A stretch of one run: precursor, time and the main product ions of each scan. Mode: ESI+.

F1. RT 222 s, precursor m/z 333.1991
MAJOR (> 25 %): m/z 135.116,273.187,299.201,127.117,255.175,289.179,263.163,317.209,214.912,109.074,199.120,331.157,331.191,181.076,195.011,303.201,195.114,209.139,271.168,91.052,145.120,179.963,304.123,106.070,290.132,186.062,197.106,254.096,105.066,140.143,169.065,231.134,145.100,255.093,119.102,151.092

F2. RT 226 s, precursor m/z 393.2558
MAJOR (> 25 %): m/z 393.259
MINOR (≤ 25 %): m/z 391.245,325.149,390.196,291.162,108.053,203.102,391.159,187.122,211.063,225.134,302.197,271.173,338.210,345.170,347.147,366.174,235.129,346.136,363.290,126.872,298.080,351.223,361.240,207.105,109.098,121.065,202.074,247.131,255.898,282.123,323.209,359.205,159.115,259.138,335.202

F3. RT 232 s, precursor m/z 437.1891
MAJOR (> 25 %): m/z 437.194,237.147,321.166
MINOR (≤ 25 %): m/z 403.207,238.147,393.193,165.054,223.126,207.059,363.214,361.136,237.078,322.163,179.033,238.034,291.156,363.182,325.162,435.246,166.057,157.013,177.113,325.221,335.188,163.126,362.172,151.073,317.125,131.090,289.089,342.149,256.115,149.061,152.962,375.202,435.422

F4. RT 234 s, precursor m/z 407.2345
MAJOR (> 25 %): m/z 407.240,405.224
MINOR (≤ 25 %): m/z 361.198,205.081,362.196,174.065,217.082,301.127,206.090,237.147,363.182,281.148,299.116,370.212,343.185,243.096,329.169,313.178,319.182,331.193,359.184,389.229,219.107,305.173,360.217,167.094,173.097,290.146,169.063,259.129,137.072,203.110,369.702,329.318,267.101,382.114

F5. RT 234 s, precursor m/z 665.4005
MAJOR (> 25 %): m/z 665.409
MINOR (≤ 25 %): m/z 363.176,522.700,203.088,590.078,299.167,361.208,154.081,177.074,414.035,181.098,374.870,439.426,424.143,310.115,359.194,328.170,425.221,507.272,227.079,269.094,301.053,575.187,191.109,314.967,437.187,347.174,271.079,154.047,190.137,295.126,185.148,237.141,627.290,297.167,307.084

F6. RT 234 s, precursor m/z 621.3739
MAJOR (> 25 %): m/z 621.383
MINOR (≤ 25 %): m/z 309.954,215.113,619.336,488.693,441.807,229.072,247.100,162.986,342.064,414.177,351.194,193.079,268.116,353.955,392.169,355.229,215.052,155.093,157.055,197.034,299.133,423.237,463.268,603.550,289.075,292.152

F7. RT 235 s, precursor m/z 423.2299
MAJOR (> 25 %): m/z 423.236,389.228
MINOR (≤ 25 %): m/z 249.145,390.231,421.219,377.194,305.175,319.188,237.145,250.152,221.078,375.182,193.120,373.232,236.141,321.205,223.090,191.064,321.163,345.157,279.159,403.214,421.172,360.192,379.205,233.159,235.132,378.199,407.237,405.238,154.081,271.092,359.182,371.186,129.072,259.069

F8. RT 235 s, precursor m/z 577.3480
MAJOR (> 25 %): m/z 148.995,340.413,160.929,269.113,293.201,380.322,499.157,339.045,230.139,183.071,445.214,506.999,313.147,341.196,439.188,233.107,363.024,319.009,321.113,498.792,504.167,346.136,363.115,529.514,133.061,305.103,347.125,338.104,529.281,240.944,407.108,431.221,548.918,373.888,438.092,520.141

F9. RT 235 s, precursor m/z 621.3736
MAJOR (> 25 %): m/z 621.380
MINOR (≤ 25 %): m/z 265.081,577.594,299.136,264.129,245.120,63.889,173.095,291.194,407.224,221.168,304.095,363.214,185.153,273.180,345.170,291.139,151.072,459.166,141.968,408.164,437.155,211.136,355.154,533.308,437.185

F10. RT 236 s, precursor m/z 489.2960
MAJOR (> 25 %): m/z 489.303
MINOR (≤ 25 %): m/z 423.234,354.131,423.188,172.987,475.041,378.888,391.263,392.291,98.970,209.148,333.171,339.137,340.156,410.261,377.065,385.166,486.267,123.121,268.223,329.169,211.058,419.161,487.351,268.099,421.213,269.113,331.169,487.198,109.107,190.991,281.155,422.275,469.126,487.277,209.076

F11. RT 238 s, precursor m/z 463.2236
MAJOR (> 25 %): m/z 305.137,193.083,359.182,463.229,247.131,306.139,429.225,194.087,417.189
MINOR (≤ 25 %): m/z 249.090,259.134,360.187,317.134,248.133,320.191,207.101,430.225,342.188,288.127,243.137,205.085,418.188,293.135,181.086,175.072,341.175,230.091,219.098,213.086,228.012,290.145,345.150,188.057,261.112,129.067,147.046

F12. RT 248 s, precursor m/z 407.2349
MAJOR (> 25 %): m/z 407.239
MINOR (≤ 25 %): m/z 405.224,361.197,205.084,237.145,177.088,320.198,293.169,333.206,221.114,249.150,348.193,191.110,250.154,363.176,245.117,199.078,323.189,133.067,391.249,216.174,159.104,233.122,196.040,208.141,143.082,135.047,194.122,220.142,271.148,317.141,269.107,313.189,101.062,167.073,317.173

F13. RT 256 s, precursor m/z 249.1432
MAJOR (> 25 %): m/z 249.146
MINOR (≤ 25 %): m/z 191.109,163.110,209.117,145.105,109.098,140.141,168.989,207.093,211.061,247.088,133.038,218.118,190.095,208.103,205.101,247.127,107.085,135.044,147.080,153.058,177.087,209.050,197.022,180.985,203.068,239.106,105.009,137.099,227.064,245.048,123.094,210.076,188.095,198.060,205.124

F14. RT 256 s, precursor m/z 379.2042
MAJOR (> 25 %): m/z 221.115,379.208
MINOR (≤ 25 %): m/z 222.119,377.194,317.135,275.162,331.143,333.167,377.222,345.207,205.085,133.114,303.163,201.133,259.130,234.129,251.168,249.079,131.085,195.063,261.145,269.100,282.160,317.202,163.080,238.077,181.990,233.073,337.225,339.170,103.052,165.091,192.145,224.122,239.114,273.141

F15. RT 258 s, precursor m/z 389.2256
MAJOR (> 25 %): m/z 389.230,205.082,247.133,178.081,309.144,151.035,347.192,287.167,300.164,119.085,145.074,147.115,327.137,357.206,387.220,129.071,229.122,159.076,167.082,319.223,192.109,342.233,239.131
MINOR (≤ 25 %): m/z 193.084,232.005,249.138,321.134,363.137,181.017,259.126,103.054,292.060,143.082,193.120,239.109,248.132

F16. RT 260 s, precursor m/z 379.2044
MAJOR (> 25 %): m/z 221.116
MINOR (≤ 25 %): m/z 275.162,333.167,222.118,276.165,345.204,205.082,135.041,359.224,220.109,209.114,377.201,247.133,315.159

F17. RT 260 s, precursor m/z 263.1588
MAJOR (> 25 %): m/z 263.162
MINOR (≤ 25 %): m/z 261.130,221.118,147.081,261.083,130.087,95.089,223.099,136.953,128.052,132.087,133.066,177.140,191.094,180.071,223.063,225.080,94.090,103.055,149.090,165.091,204.108,123.048,184.029,186.896,201.043,214.996,129.065,252.095,142.072,223.132,229.053,109.109,225.935,207.135,249.046

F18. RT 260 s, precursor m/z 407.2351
MAJOR (> 25 %): m/z 407.241,249.147,205.084
MINOR (≤ 25 %): m/z 405.226,320.196,263.159,293.177,164.083,352.070,391.242,231.124,251.170,248.133,123.079,273.210,160.952,346.169,160.090,151.080,323.194,337.095,345.249,349.215,362.197,318.160,226.953,237.184,257.164,306.181,355.135,365.191,205.122,235.141,305.165,311.209,131.085

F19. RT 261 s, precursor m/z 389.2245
MAJOR (> 25 %): m/z 387.214,205.084,341.173,287.163,137.064,131.087,239.030,261.146,329.182,269.147,357.202,243.146,247.128,312.158,119.085,135.117,228.990,343.211,261.188,307.189,330.167,177.095,231.101,257.111,277.135,285.103,148.079,183.071,205.124,235.095,336.281,169.103,93.072,233.162,282.124,345.207

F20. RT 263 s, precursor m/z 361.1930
MAJOR (> 25 %): m/z 361.198
MINOR (≤ 25 %): m/z 221.112,304.165,277.135,345.201,317.173,274.155,222.120,121.065,206.129,343.185,301.211,342.217,141.097,303.154,275.161,346.186,359.215,223.001,234.127,345.259,211.064,307.220,112.087,203.102,220.145,277.086,305.166,232.998,173.134,191.101,263.176,319.223,328.198,339.129,149.022

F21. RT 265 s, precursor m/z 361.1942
MAJOR (> 25 %): m/z 317.173,303.164,277.143,221.114,281.172,222.119,359.212,207.096,359.184,220.144,321.168,206.133,346.204,315.164,345.203,201.128,286.166,135.080,217.117,275.171,359.257,304.177,93.009,202.137,121.065,332.242,181.086,193.077
MINOR (≤ 25 %): m/z 233.153,237.141,133.098,148.120,220.107,218.133,266.109,147.043

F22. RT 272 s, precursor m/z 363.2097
MAJOR (> 25 %): m/z 361.199,317.172,221.112,276.169,346.212,261.147,274.154,345.202,262.154
MINOR (≤ 25 %): m/z 347.215,303.156,234.121,235.131,207.100,247.131,249.144,179.102,293.176,175.109,203.104,159.114,209.120,319.154,203.142,263.125,318.173,305.167,287.160,185.096,360.243,308.154,277.167,189.088,193.118,243.139,193.084

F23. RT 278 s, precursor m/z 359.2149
MAJOR (> 25 %): m/z 359.218,341.212,342.215,276.169,357.204,139.036
MINOR (≤ 25 %): m/z 221.112,133.062,315.165,343.184,166.095,246.156,314.217,239.137,109.069,270.169,301.180,343.223,221.156,140.046,199.078,256.153,327.691,339.150,152.047,248.143,91.054,158.971,284.123,316.164,213.130,231.094,260.137,317.181,323.188,185.075

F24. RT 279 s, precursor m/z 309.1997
MAJOR (> 25 %): m/z 309.204
MINOR (≤ 25 %): m/z 205.085,307.186,249.140,299.199,177.026,206.087,171.100,178.095,278.218,257.195,200.113,307.149,107.050,164.078,231.200,289.075,142.968,203.176,306.221,122.055,215.145,221.163,270.120,307.216,207.073,273.177,280.225,291.129,177.089,196.227,139.111,183.074,183.106,294.129,197.092

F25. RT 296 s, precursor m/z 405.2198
MAJOR (> 25 %): m/z 405.225,275.165,309.202,385.241
MINOR (≤ 25 %): m/z 205.081,264.164,363.190,403.252,318.181,317.135,320.193,208.141,319.188,291.153,361.199,325.161,301.181,359.174,149.068,165.047,293.167,105.068,193.122,175.108,265.155,167.086,151.014,344.117,193.076,137.060,239.093,240.006,330.181,108.088,204.079,211.067

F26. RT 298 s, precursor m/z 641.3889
MAJOR (> 25 %): m/z 333.205,355.187,246.158
MINOR (≤ 25 %): m/z 334.206,268.139,356.190,331.185,285.147,401.222,227.104,332.188,287.170,393.212,639.404,289.106,497.478,93.028,227.061,267.038,326.169,291.092,213.086,184.085,214.163,257.112,325.161,109.980,225.074,263.127,247.049,275.164,300.101,136.043,261.152,337.189,187.069

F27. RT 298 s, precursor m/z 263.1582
MAJOR (> 25 %): m/z 263.162,261.131
MINOR (≤ 25 %): m/z 189.128,207.087,173.048,160.090,190.093,249.090,145.062,231.100,151.038,199.064,223.096,241.109,128.063,182.020,243.863,259.133,135.112,245.151,95.046,116.102,135.082,195.139,212.135,215.104,213.078,215.046,220.045,106.995,179.033,173.097,187.062,187.111,235.175,251.082

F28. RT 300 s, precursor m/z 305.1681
MAJOR (> 25 %): m/z 247.188,117.096,263.187
MINOR (≤ 25 %): m/z 291.255,147.152,196.115,149.129,151.117,133.133,107.109,274.256,264.238,171.152,265.201,248.191,105.092,129.077,139.114,253.224,269.262,143.116,246.870,151.144,157.142,160.163,125.124,215.155,68.931,119.110,195.143,209.111,235.252,265.174,277.224,187.169,237.196

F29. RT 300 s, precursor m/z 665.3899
MAJOR (> 25 %): m/z 355.265
MINOR (≤ 25 %): m/z 356.269,268.200,379.286,227.155,333.281,337.250,229.133,357.277,195.141,285.202,359.296,147.149,125.124,354.200,380.294,267.190,356.704,309.209,231.772,417.329,213.140,327.247,227.231,308.223,117.023,379.717,159.072,189.096,301.742,157.060,187.111,352.250,359.328,503.417,145.057

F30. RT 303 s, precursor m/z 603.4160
MAJOR (> 25 %): m/z 275.263
MINOR (≤ 25 %): m/z 201.207,147.149,293.276,257.244,276.264,291.256,159.155,133.133,171.139,213.212,569.545,149.129,172.138,187.158,125.124,585.553,311.281,431.428,173.173,263.258,219.218,601.553,233.206,221.201,160.158,397.394,294.282,567.539,235.222,217.209,303.303,349.245,309.274,120.122,229.201

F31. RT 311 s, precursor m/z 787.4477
MAJOR (> 25 %): m/z 405.225,359.183
MINOR (≤ 25 %): m/z 406.228,407.238,275.162,360.185,289.175,208.143,408.244,423.237,276.164,330.180,235.129,361.195,387.212,247.134

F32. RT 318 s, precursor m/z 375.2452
MAJOR (> 25 %): m/z 375.250
MINOR (≤ 25 %): m/z 207.104,373.201,262.163,223.063,245.101,275.161,333.280,247.140,193.085,308.236,99.077,181.116,209.070,133.098,315.183,319.194,355.138,367.165,236.164,289.156,291.232,285.157,345.226,179.113,197.148,291.078,143.084,157.072,196.043,207.032,280.988,287.196,97.059,201.088,205.164

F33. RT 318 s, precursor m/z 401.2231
MAJOR (> 25 %): m/z 275.159,325.199,247.127,326.202,221.149,343.231
MINOR (≤ 25 %): m/z 205.089,359.182,262.147,289.179,248.133,293.175,318.182,324.198,347.179,321.106,182.098,387.215,270.188,211.062,135.079,155.043,285.136,296.094,189.106,197.049,226.132,399.311,120.058,222.122,295.143,300.180,146.103,197.120,107.083,151.036

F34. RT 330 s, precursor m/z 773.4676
MAJOR (> 25 %): m/z 391.245,405.225,392.248
MINOR (≤ 25 %): m/z 345.202,389.230,406.230,359.182,390.230,249.147,407.238,393.228,391.173,360.202,331.185,407.180,387.212,237.142,319.187,373.232,137.057,408.243,263.153,465.238,374.239,174.993,153.102,304.200,361.196,381.224,402.243,347.183,388.262,275.138,318.175,331.231,362.202

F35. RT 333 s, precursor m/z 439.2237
MAJOR (> 25 %): m/z 309.168,439.229,249.146
MINOR (≤ 25 %): m/z 310.169,347.181,153.052,263.161,291.158,250.149,237.147,437.251,293.169,208.142,251.147,221.117,366.203,236.177,292.164,247.167,253.139,405.225,303.189,149.056,361.197,209.143,275.163,236.136,191.100,365.198,224.093,304.200,348.187,248.176,209.082,406.225,393.193

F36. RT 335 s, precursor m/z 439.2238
MAJOR (> 25 %): m/z 249.146,309.168
MINOR (≤ 25 %): m/z 250.150,310.171,153.052,263.159,437.253,347.186,293.168,291.159,264.166,292.161,275.165,276.169,235.162,122.035,363.192,208.148,237.147,207.097,335.183,405.216,311.172,365.189,252.162,305.137,327.182,366.189,348.192,424.242,307.143,377.310,254.186,279.796,225.092,97.026

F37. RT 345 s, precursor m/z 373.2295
MAJOR (> 25 %): m/z 373.232,297.183,170.108,315.196
MINOR (≤ 25 %): m/z 219.110,145.100,141.080,121.065,359.149,186.877,226.124,111.045,287.204,371.158,191.134,339.233,111.080,207.133,105.072,117.071,269.187,333.200,163.111,155.104,161.092,225.134,238.157,269.163,209.131,263.200,305.869,153.980,229.144,279.181,253.162,305.167

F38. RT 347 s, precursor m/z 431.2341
MAJOR (> 25 %): m/z 233.115
MINOR (≤ 25 %): m/z 245.117,327.192,208.102,246.122,234.118,333.242,247.131,135.043,386.206,385.202,192.113,210.111,137.055,221.118,291.194,373.204,385.248,351.155,253.177,145.101,229.124,152.040,235.065,389.231,266.155,218.245,143.090,169.099,205.153,367.169,387.218,223.118,227.052,155.105,191.104

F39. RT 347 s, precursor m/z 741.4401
MAJOR (> 25 %): m/z 429.221,407.241,249.144,430.228,351.181,357.200
MINOR (≤ 25 %): m/z 375.254,339.191,283.119,239.088,243.099,251.093,228.109,249.080,349.167,373.231,271.087,389.213,235.097,237.082,355.185,211.062,231.140,167.106,223.134,358.197,333.242,361.203,209.051,374.193,133.098,148.933,296.160,147.090,223.062,179.068

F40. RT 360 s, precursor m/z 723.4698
MAJOR (> 25 %): m/z 373.234,374.237
MINOR (≤ 25 %): m/z 375.249,391.244,392.249,357.204,413.225,225.074,289.176,347.168,723.476,304.199,344.226,377.232,326.194,389.233,272.165,357.174,581.168,589.415,233.153,418.176,527.387,277.185,329.043,373.719,407.236,317.149,375.181,375.287,423.286,137.099,250.146,233.107,324.130,345.202

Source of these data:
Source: Cyanobacteria
Mass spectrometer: maXis
Preparation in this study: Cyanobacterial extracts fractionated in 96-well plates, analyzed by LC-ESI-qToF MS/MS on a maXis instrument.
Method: LC-ESI-qToF MS/MS, maXis
Dataset: Cyanobacteria
Accession: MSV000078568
